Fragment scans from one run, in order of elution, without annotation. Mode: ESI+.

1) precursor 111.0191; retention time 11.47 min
[78.9980 38, 79.9973 10, 83.9967 19, 84.9934 11, 87.0034 18, 87.8741 6, 88.0038 82, 90.9936 7, 91.0095 10, 97.0089 100, 98.0073 9, 100.0114 69, 102.9426 9, 106.0142 8, 107.0159 7, 109.0185 50, 111.0187 18]

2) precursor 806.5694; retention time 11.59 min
[124.9983 3, 146.9812 2, 184.0726 100, 185.0767 5, 627.5372 2, 804.5572 2, 806.5712 52]

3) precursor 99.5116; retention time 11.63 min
[83.9955 10, 88.0019 16, 89.0016 7, 90.5071 8, 99.5112 100]

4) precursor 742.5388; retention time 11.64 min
[184.0732 61, 263.2308 6, 265.2522 6, 306.2800 10, 599.5118 8, 600.5051 5, 601.5184 100, 602.5225 34, 603.5175 6, 605.4781 5, 605.5540 79, 606.5598 19, 683.4990 7, 739.5054 8, 739.5455 6, 740.5355 8, 740.5866 5, 742.5402 53]

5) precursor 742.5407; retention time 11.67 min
[95.0862 3, 184.0723 65, 265.2472 5, 308.2942 5, 339.2892 9, 537.5261 4, 599.5048 4, 601.4458 8, 601.5198 100, 602.5214 56, 603.5176 10, 605.5483 77, 606.5534 22, 683.4909 10, 684.4985 5, 703.4720 7, 740.5588 4, 742.5491 50]

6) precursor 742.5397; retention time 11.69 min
[123.1154 5, 153.1265 5, 164.0086 5, 184.0721 60, 263.2357 6, 265.2507 7, 306.2775 6, 308.2962 9, 599.5043 5, 601.5193 95, 602.5247 35, 604.5277 6, 605.5533 100, 606.5507 11, 683.4958 13, 703.4615 6, 740.5724 5, 742.5440 51]

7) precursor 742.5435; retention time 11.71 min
[121.1022 4, 146.9816 4, 164.0072 5, 184.0718 46, 265.2516 7, 267.2686 4, 282.2834 3, 307.2776 4, 308.2958 10, 310.3104 3, 537.5170 4, 601.5195 99, 602.5245 40, 603.5208 6, 605.4553 4, 605.5496 100, 606.5536 22, 683.5070 5]

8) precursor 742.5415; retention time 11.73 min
[86.0944 5, 111.1160 4, 123.1145 5, 165.1622 4, 184.0730 34, 247.2424 5, 265.2499 5, 306.2763 4, 308.2968 7, 339.2830 4, 601.5191 100, 602.5215 20, 603.5295 7, 605.5490 94, 606.5511 36, 683.4930 8, 684.5070 6, 742.5411 52]

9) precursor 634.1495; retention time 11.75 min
[223.0663 12, 224.0667 17, 281.0456 13, 299.0671 9, 300.0818 13, 301.0576 15, 355.0499 10, 356.0681 21, 357.0722 12, 361.0273 9, 373.0991 26, 374.0963 27, 375.0977 10, 447.1030 12, 448.1092 19, 505.3380 11, 632.4032 8, 634.1485 100]

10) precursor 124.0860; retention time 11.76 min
[83.0426 2, 124.0860 100]

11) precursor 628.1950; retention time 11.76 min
[207.0346 12, 223.0328 11, 223.0615 33, 225.0435 32, 226.0482 9, 266.9952 17, 281.0533 36, 285.0107 28, 297.0857 27, 299.0594 19, 355.0675 69, 356.0700 16, 358.0635 10, 359.0238 17, 371.1013 100, 372.1006 38, 430.0906 10, 445.1197 21]

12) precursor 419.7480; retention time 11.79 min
[86.0956 85, 124.9974 38, 163.0161 61, 169.0029 43, 174.1437 36, 182.9880 45, 184.0724 91, 193.0159 47, 195.0713 50, 195.8964 35, 205.0164 100, 213.9424 50, 223.0271 63, 245.0428 36, 252.0272 37, 344.6839 38, 352.1839 38, 361.1641 90]

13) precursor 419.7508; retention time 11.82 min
[86.0944 45, 110.1136 28, 132.9946 45, 133.0978 30, 163.0173 53, 170.9984 42, 180.9917 30, 184.0718 100, 185.0074 42, 191.0477 39, 198.0159 34, 223.9962 49, 243.2190 30, 354.1970 33, 359.1649 35, 361.1654 81, 362.1738 46, 363.1533 60]

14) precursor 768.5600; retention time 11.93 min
[120.9623 11, 164.0066 38, 184.0723 98, 185.0745 9, 195.0007 10, 563.5377 7, 605.5547 9, 625.5218 50, 626.5229 12, 627.5327 21, 628.5309 10, 709.5126 24, 710.5134 10, 725.5156 11, 764.5942 7, 766.0247 8, 766.5341 20, 768.5513 100]

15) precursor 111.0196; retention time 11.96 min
[78.9986 64, 88.0036 100, 97.0078 96, 97.9995 43, 100.0133 47, 101.0098 17]

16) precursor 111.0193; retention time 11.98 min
[78.9981 14, 79.9938 35, 88.0025 47, 93.0548 28, 93.9552 10, 97.0097 100, 98.0050 19, 100.0086 20, 101.0058 24, 101.9463 10, 106.0141 39, 109.0210 41, 111.0188 15]

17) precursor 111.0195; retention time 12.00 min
[78.9980 27, 83.9985 35, 84.9906 14, 88.0040 100, 89.0007 26, 91.0106 12, 97.0088 71, 97.9985 12, 100.0186 21]

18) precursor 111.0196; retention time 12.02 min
[78.9980 18, 88.0037 100, 89.0016 17, 97.0060 44, 97.9983 16, 100.0099 30, 107.0042 21, 109.0140 21]

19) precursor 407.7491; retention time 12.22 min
[140.9872 44, 157.1025 26, 158.9937 21, 163.0131 63, 184.0709 100, 184.9979 27, 186.0812 24, 186.9835 24, 199.0228 34, 214.0233 23, 239.0533 37, 240.0585 25, 317.1960 24, 333.0064 25, 337.1632 90, 339.1619 39, 340.1776 29, 356.3075 29]

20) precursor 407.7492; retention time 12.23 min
[95.0840 14, 140.9873 15, 169.0099 22, 178.0123 14, 181.0229 25, 183.0517 23, 184.0723 21, 185.0853 14, 191.0354 15, 239.2367 18, 256.0365 19, 305.1122 18, 315.2000 16, 334.1668 26, 337.1673 100, 339.1637 67, 358.6983 21, 405.2553 18]

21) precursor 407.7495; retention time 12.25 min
[86.0942 17, 159.0072 19, 174.9904 19, 181.0243 16, 184.0786 33, 185.0089 17, 189.0091 24, 190.9990 23, 199.0005 40, 200.0023 16, 219.0388 18, 334.1702 16, 337.1236 16, 337.1691 100, 338.1711 38, 339.1646 17, 341.1675 16, 407.7526 20]

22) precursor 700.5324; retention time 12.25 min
[184.0718 100, 185.0717 5, 250.2561 14, 262.2531 55, 263.2578 12, 279.2668 7, 280.2770 5, 337.2749 50, 338.2769 14, 365.2556 7, 518.4944 16, 519.4972 12, 559.5062 13, 680.5497 17, 681.5443 9, 698.4568 63, 698.9493 29, 700.5311 45]

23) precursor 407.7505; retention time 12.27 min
[81.0740 33, 86.0953 76, 125.0017 33, 153.0204 40, 163.0132 91, 170.9963 39, 181.0301 39, 181.0538 33, 189.0081 50, 198.9973 44, 203.0276 34, 225.0431 31, 334.1671 43, 337.1631 100, 339.1463 35, 340.1724 32, 405.1828 36, 407.7537 57]

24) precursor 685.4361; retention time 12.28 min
[87.0441 9, 88.0488 3, 141.1004 3, 184.0738 62, 185.0710 4, 200.1223 6, 278.1674 4, 373.7237 5, 429.2843 3, 533.3178 3, 564.3629 3, 567.0723 4, 591.3657 3, 613.1247 4, 669.3969 5, 682.4319 4, 682.6093 5, 685.4327 100]

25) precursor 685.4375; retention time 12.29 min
[86.0996 4, 87.0432 12, 101.0950 4, 117.0802 3, 124.9993 3, 175.1304 5, 184.0713 34, 200.1164 6, 203.1278 3, 287.1832 4, 328.0887 4, 455.7595 3, 493.3409 5, 553.3307 3, 636.3102 3, 643.2864 4, 683.3206 4, 685.4374 100]

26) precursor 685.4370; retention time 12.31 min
[95.0836 3, 101.0592 3, 149.0384 2, 184.0733 60, 203.1077 2, 233.1744 2, 247.1611 2, 258.1558 4, 261.1667 2, 317.2331 3, 327.0819 2, 354.7357 3, 439.1941 2, 496.2475 2, 682.7950 3, 683.4537 4, 683.7471 2, 685.4340 100]

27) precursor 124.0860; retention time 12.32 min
[83.0605 1, 124.0859 100]

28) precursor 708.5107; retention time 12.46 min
[184.0731 100, 327.0780 20, 383.1386 18, 439.2008 44, 495.2633 55, 496.2691 23, 497.2706 8, 551.3317 36, 564.5527 8, 565.5475 16, 607.3993 34, 608.3814 11, 663.4628 40, 664.4429 19, 705.5797 10, 706.5349 28, 706.5967 10, 708.5137 64]

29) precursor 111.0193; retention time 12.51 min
[78.9982 41, 88.0033 100, 109.0186 33]

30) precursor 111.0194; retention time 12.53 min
[77.0368 32, 78.9999 30, 88.0049 85, 89.0022 69, 97.0097 100, 106.0128 24, 108.9975 13]

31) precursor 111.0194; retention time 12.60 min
[78.9975 100, 88.0023 18, 97.0096 51, 100.0124 44, 109.0147 9]

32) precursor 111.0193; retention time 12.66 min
[78.9974 22, 87.9913 23, 88.0045 100, 90.0014 10, 90.9445 23, 96.9967 30, 97.9986 20, 100.0140 55, 109.0172 19]

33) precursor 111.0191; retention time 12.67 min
[78.9980 49, 79.9958 27, 88.0015 100, 89.0078 23, 91.0083 29, 97.0085 58, 97.9998 28, 100.0101 45, 106.0157 43, 109.0188 28, 111.0217 35]

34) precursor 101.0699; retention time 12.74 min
[88.5055 2, 89.0018 2, 91.5059 5, 101.0688 100]

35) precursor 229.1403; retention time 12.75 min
[129.9708 7, 134.0718 8, 149.0857 6, 163.9665 5, 186.9797 18, 187.9798 6, 188.9813 12, 189.1136 8, 190.1046 7, 193.1243 7, 211.1151 5, 229.1399 100]

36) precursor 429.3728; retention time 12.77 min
[85.0280 11, 102.0875 10, 119.0885 22, 124.9981 14, 136.0861 15, 165.0897 89, 166.0957 19, 188.1188 10, 197.0837 10, 201.0174 15, 219.1331 11, 262.0952 11, 362.2080 10, 420.2469 11, 427.2452 15, 427.3022 64, 427.3495 14, 429.3760 100]

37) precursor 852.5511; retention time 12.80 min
[146.9846 9, 184.0724 38, 207.0315 11, 299.0605 16, 341.0179 11, 355.0658 34, 371.0964 14, 373.0970 13, 445.1165 17, 446.1280 10, 669.4850 32, 670.4908 30, 793.4751 26, 794.4734 11, 850.0463 11, 850.2587 15, 850.6103 13, 852.5516 100]

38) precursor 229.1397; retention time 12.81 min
[97.1018 8, 116.9507 12, 129.9688 7, 145.9490 16, 147.9526 6, 148.0818 4, 163.9646 6, 184.8665 6, 186.1091 10, 186.9796 11, 187.0717 9, 188.9029 8, 204.9639 8, 211.1199 10, 212.1635 9, 229.1391 100]

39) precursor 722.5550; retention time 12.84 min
[95.0818 1, 125.0004 1, 166.0620 2, 184.0724 48, 185.0772 2, 198.0139 1, 542.4985 1, 577.5201 1, 581.5242 1, 674.4156 1, 685.4363 4, 719.4849 2, 719.5754 2, 720.4946 1, 720.5644 12, 720.7338 1, 722.5551 100]

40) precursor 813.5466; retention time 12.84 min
[124.9988 4, 146.9807 8, 184.0723 100, 185.0752 9, 203.1760 2, 207.9965 6, 341.3048 7, 627.5344 43, 628.5369 17, 629.5428 9, 751.5294 7, 752.5235 2, 809.5864 4, 810.5340 4, 810.5966 21, 811.6072 10, 811.6588 6, 813.5420 8]

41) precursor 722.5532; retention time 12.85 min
[125.0020 3, 146.9799 3, 166.0618 2, 184.0719 53, 185.0772 7, 361.2716 2, 543.4431 2, 577.5268 2, 578.5245 2, 685.4321 4, 686.4359 2, 719.4926 2, 719.5175 2, 719.5549 2, 719.9961 1, 720.4897 2, 720.5557 20, 722.5560 100]

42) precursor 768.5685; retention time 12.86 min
[97.1007 3, 124.9992 10, 164.0123 3, 184.0718 100, 185.0769 3, 267.2698 3, 339.2877 3, 341.3032 7, 579.5228 4, 627.5387 41, 628.5422 22, 631.5577 6, 709.5154 14, 710.5150 9, 711.5297 3, 764.5967 3, 765.5237 5, 766.5730 29]

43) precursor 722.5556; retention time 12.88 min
[132.9860 2, 184.0742 100, 185.0723 3, 186.0663 2, 203.0469 2, 363.2933 3, 364.2986 2, 578.5143 6, 579.5428 3, 667.4352 2, 685.4362 6, 686.4363 3, 716.3934 2, 719.4884 2, 719.5794 6, 720.4933 6, 720.5543 25, 722.5575 43]

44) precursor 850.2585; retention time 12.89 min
[184.0726 29, 223.0631 21, 266.9946 17, 281.0523 40, 285.0118 24, 297.0856 17, 299.0610 34, 341.0160 23, 355.0699 100, 356.0708 33, 359.0212 18, 371.1040 39, 372.1000 39, 429.0827 16, 445.1143 37, 446.1173 17, 793.4840 18, 848.6446 17]

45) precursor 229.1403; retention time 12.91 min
[108.0443 7, 118.9668 5, 119.9725 5, 130.9592 5, 142.9894 3, 145.9493 9, 156.0784 7, 184.8887 9, 186.9801 5, 200.1106 3, 202.8932 5, 211.1226 4, 229.1402 100]

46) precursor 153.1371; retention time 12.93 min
[110.0695 7, 113.0764 5, 130.9960 7, 153.1375 100]

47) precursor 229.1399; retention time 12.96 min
[119.9747 7, 126.0387 5, 142.9732 5, 145.9523 18, 157.9500 5, 184.8866 5, 185.0793 5, 186.1001 7, 187.0949 6, 188.0791 7, 188.1103 7, 211.1259 11, 229.1383 100]

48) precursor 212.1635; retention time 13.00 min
[130.0583 11, 130.0826 82, 131.0877 13, 136.0601 23, 138.0983 5, 148.0822 14, 153.1665 24, 169.0762 8, 170.1887 37, 212.1660 100]

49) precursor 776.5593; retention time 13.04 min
[184.0725 100, 223.0610 25, 281.0511 21, 297.0814 26, 299.0612 34, 355.0714 42, 356.0695 25, 371.0982 71, 372.1004 33, 373.0905 18, 385.2726 89, 386.2754 25, 392.2910 41, 429.0935 26, 445.1192 36, 508.2807 18, 635.5380 25, 776.5640 99]

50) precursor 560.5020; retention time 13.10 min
[159.1390 1, 184.8870 2, 236.9269 1, 247.1422 1, 256.1613 1, 270.9710 1, 285.1732 1, 375.2154 2, 424.1363 1, 470.7419 1, 537.3321 1, 549.8201 1, 554.3057 1, 557.4986 2, 558.4442 1, 558.5284 1, 558.8082 1, 560.5037 100]

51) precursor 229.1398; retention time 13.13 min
[95.0837 10, 115.9648 7, 118.9450 9, 119.9781 10, 128.9560 7, 137.9847 8, 142.9891 5, 145.9541 13, 146.9552 6, 163.9549 12, 184.8844 6, 186.9526 9, 186.9785 19, 187.9887 7, 229.1418 100]

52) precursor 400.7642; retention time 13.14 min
[184.0725 100, 192.9665 8, 195.0337 11, 222.0132 9, 296.1629 17, 371.2339 12, 371.7433 22, 372.2431 55, 372.3719 10, 380.2516 30, 380.3152 10, 380.7425 18, 387.2056 9, 388.7505 9, 389.2580 55, 389.7595 25, 390.2495 25, 391.7679 9]

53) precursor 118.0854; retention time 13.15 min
[116.9711 35, 117.0711 9, 117.1499 7, 117.9596 13, 118.0859 100]

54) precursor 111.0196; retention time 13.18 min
[78.9978 71, 83.9979 34, 84.9422 5, 88.0038 91, 89.0010 21, 91.0085 8, 93.0017 10, 97.0090 83, 98.0098 16, 98.8549 6, 99.0003 12, 100.0115 100, 101.0102 9, 106.0146 31, 109.0170 27, 111.0195 9]

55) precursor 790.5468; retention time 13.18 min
[146.9835 3, 184.0723 100, 185.0770 4, 265.2512 4, 603.5344 15, 604.5363 8, 605.5512 21, 606.5569 8, 649.5191 20, 650.5206 8, 651.5181 3, 653.5536 5, 725.5728 3, 731.4985 6, 786.5854 5, 788.5533 5, 788.6140 21, 790.5506 28]

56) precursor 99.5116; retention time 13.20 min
[78.9983 65, 83.9976 47, 88.0049 100, 97.0101 63]

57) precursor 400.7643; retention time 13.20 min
[174.9875 8, 180.0304 7, 184.0733 100, 250.0470 8, 270.0139 8, 371.2450 25, 371.7523 13, 371.9385 8, 372.2425 15, 372.7326 8, 378.7556 11, 380.2529 33, 380.7467 13, 387.7577 8, 389.2574 39, 389.7589 22, 390.2487 43, 390.7660 17]

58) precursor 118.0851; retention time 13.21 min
[76.9316 10, 118.0855 100]

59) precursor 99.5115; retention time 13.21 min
[78.9963 32, 83.9947 27, 88.0016 38, 89.0002 25, 97.0084 100]

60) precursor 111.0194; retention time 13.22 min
[78.9975 88, 83.9975 16, 87.9739 15, 88.0046 100, 89.0011 38, 91.0048 17, 92.9992 11, 96.9827 15, 97.0093 84, 97.0558 10, 97.9991 25, 100.0131 85, 101.0329 11, 106.0237 18, 108.9048 9, 109.0187 14, 111.0206 24]

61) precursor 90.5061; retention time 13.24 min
[74.9958 7, 78.9989 46, 83.9962 17, 87.0052 7, 88.0036 100, 89.0011 13]

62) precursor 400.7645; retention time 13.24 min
[124.9967 10, 184.0723 100, 251.1103 8, 264.2689 10, 294.1536 10, 369.7484 10, 371.2478 28, 371.7462 20, 372.2458 14, 372.7491 13, 378.7552 15, 380.2535 49, 380.7506 12, 381.2471 10, 387.7572 15, 389.2553 74, 389.7601 25, 390.2576 29]

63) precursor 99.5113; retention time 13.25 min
[74.9373 15, 78.9997 52, 80.8770 4, 83.9959 20, 84.9939 23, 88.0032 100, 89.0016 62, 90.0015 12, 92.9450 13, 93.0027 15, 93.9554 6, 97.0095 100, 98.0013 30]

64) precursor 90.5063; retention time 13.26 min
[78.9988 30, 83.9961 10, 84.9949 2, 87.0016 5, 88.0035 100, 89.0008 8]

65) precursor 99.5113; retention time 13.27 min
[74.9329 4, 78.9980 27, 79.9954 25, 80.9956 14, 83.9961 6, 84.9926 6, 88.0035 100, 89.0009 47, 89.9982 6, 91.0082 13, 92.9465 15, 93.0009 17, 96.9886 6, 97.0086 80, 98.0042 18]

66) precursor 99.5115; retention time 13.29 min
[74.9350 10, 78.9983 65, 79.9954 7, 83.9732 8, 83.9969 16, 87.0021 7, 88.0028 99, 89.0012 45, 91.0081 20, 91.0748 7, 92.9392 6, 93.0028 8, 96.0104 7, 97.0086 100, 97.0357 5, 98.0082 34]

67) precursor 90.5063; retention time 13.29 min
[77.9962 3, 78.9983 31, 79.0269 2, 83.9968 10, 87.0055 27, 88.0038 100, 89.0020 8]

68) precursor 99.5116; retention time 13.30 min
[77.9986 11, 78.8922 8, 78.9983 46, 79.9975 7, 83.9503 7, 83.9961 9, 87.0031 21, 88.0031 90, 94.0018 6, 96.0082 6, 97.0085 100, 98.0067 29]

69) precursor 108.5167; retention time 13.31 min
[78.0010 59, 87.0021 32, 89.0110 55, 90.0063 50, 96.0100 64, 98.0138 100, 99.0088 71, 99.0264 27]

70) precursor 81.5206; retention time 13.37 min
[75.0067 5, 79.0169 100]

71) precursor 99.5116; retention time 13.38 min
[74.9382 10, 77.9975 13, 78.9977 33, 79.0175 10, 87.0042 100, 88.0032 39, 89.0033 12, 92.9885 19, 93.0915 8, 96.0097 39, 97.0081 75, 97.9875 16, 98.0034 27]

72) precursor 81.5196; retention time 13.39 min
[76.5162 10, 79.0179 100]

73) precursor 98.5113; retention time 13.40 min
[77.0038 10, 77.9974 36, 78.9991 23, 82.9978 15, 87.0038 100, 88.0029 96, 88.9990 19, 90.9466 7, 95.0114 20, 96.0086 62, 97.0098 67]

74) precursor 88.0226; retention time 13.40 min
[77.0008 29, 77.9979 100, 86.0053 100]

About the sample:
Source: Mus musculus
Instrument: maXis
Study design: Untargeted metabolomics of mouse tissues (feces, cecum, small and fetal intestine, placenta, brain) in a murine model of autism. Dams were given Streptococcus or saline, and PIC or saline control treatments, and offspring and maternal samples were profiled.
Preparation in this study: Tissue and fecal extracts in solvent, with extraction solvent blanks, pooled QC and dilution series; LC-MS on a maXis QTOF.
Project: CalTech murine model autism study
